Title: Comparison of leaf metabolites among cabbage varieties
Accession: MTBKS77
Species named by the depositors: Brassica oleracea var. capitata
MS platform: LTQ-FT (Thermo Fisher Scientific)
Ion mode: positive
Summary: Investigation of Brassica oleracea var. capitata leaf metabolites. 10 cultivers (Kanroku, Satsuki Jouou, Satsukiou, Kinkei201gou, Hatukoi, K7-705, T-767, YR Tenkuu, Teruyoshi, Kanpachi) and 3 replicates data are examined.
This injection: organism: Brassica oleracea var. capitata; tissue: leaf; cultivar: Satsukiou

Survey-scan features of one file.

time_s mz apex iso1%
671 182.081 1.2e4 -
673 198.185 9.8e3 -
673 223.107 9.0e3 -
675 307.077 1.3e4 -
677 613.159 5.7e4 -
677 469.353 3.7e4 -
677 307.080 1.9e4 31
677 324.207 1.2e4 -
679 334.149 1.0e4 -
679 308.269 8.5e3 -
683 249.206 1.5e4 -
684 377.041 4.6e4 -
684 470.356 2.0e4 -
684 812.419 8.5e3 -
689 551.852 1.7e4 -
691 540.612 3.1e4 80
693 551.351 1.4e4 -
693 391.284 1.2e4 -
693 304.636 8.9e3 -
697 753.066 1.4e4 -
697 223.107 1.1e4 -
697 188.019 1.1e4 -
698 182.081 1.7e4 -
698 132.101 1.6e4 -
698 755.063 1.1e4 -
701 263.142 2.5e4 -
701 380.300 1.6e4 -
703 173.126 2.7e4 -
703 132.102 1.9e4 -
703 223.108 1.3e4 -
703 198.185 1.3e4 -
706 382.029 1.4e4 -
706 782.255 1.1e4 -
708 1233.791 1.7e4 -
712 266.232 2.5e4 -
712 551.351 1.5e4 -
712 380.036 9.5e3 -
715 249.206 1.5e4 -
715 1139.650 1.1e4 -
717 236.184 3.1e4 -
717 610.210 2.2e4 -
717 1146.752 1.8e4 -
718 612.208 2.4e4 -
720 811.401 2.2e4 -
722 610.273 2.5e4 -
724 174.131 4.7e4 -
724 223.530 3.3e4 -
724 132.100 2.9e4 -
724 319.149 1.9e4 -
725 1232.789 5.1e4 60
725 380.300 4.3e4 -
725 132.101 3.5e4 -
725 1101.617 2.2e4 -
725 810.436 1.3e4 -
725 380.040 1.3e4 -
728 1495.740 3.7e4 -
728 223.531 2.8e4 -
728 173.130 2.0e4 -
731 263.138 4.9e4 -
731 381.035 2.0e4 -
733 223.106 3.4e4 -
733 182.079 2.6e4 -
733 223.104 1.7e4 -
733 182.082 1.6e4 -
735 282.137 5.7e4 -
735 377.041 5.6e4 -
735 332.116 4.7e4 -
735 379.038 4.3e4 -
735 235.183 2.4e4 -
735 369.125 1.5e4 -
735 282.131 1.2e4 -
736 297.039 3.4e4 -
736 540.944 1.8e4 -
738 469.352 2.3e4 -
741 188.019 1.2e4 -
743 1146.752 1.8e4 -
743 1123.676 1.8e4 88
743 249.206 1.4e4 -
745 266.232 2.4e4 -
745 753.065 1.6e4 -
746 164.074 2.5e4 -
746 551.351 1.5e4 -
748 610.260 2.6e4 -
750 164.074 5.6e4 -
750 173.129 5.0e4 -
750 810.900 4.0e4 -
750 379.038 3.9e4 -
750 818.913 1.5e4 -
750 641.270 1.2e4 -
751 1232.789 3.9e4 81
751 380.300 3.7e4 -
751 384.222 3.3e4 -
754 132.102 4.4e4 -
754 304.634 1.5e4 -
754 132.101 1.0e4 -
754 610.305 8.5e3 -
757 380.022 1.4e4 -
759 610.210 2.1e4 -
761 540.612 5.2e4 -
761 612.207 3.5e4 -
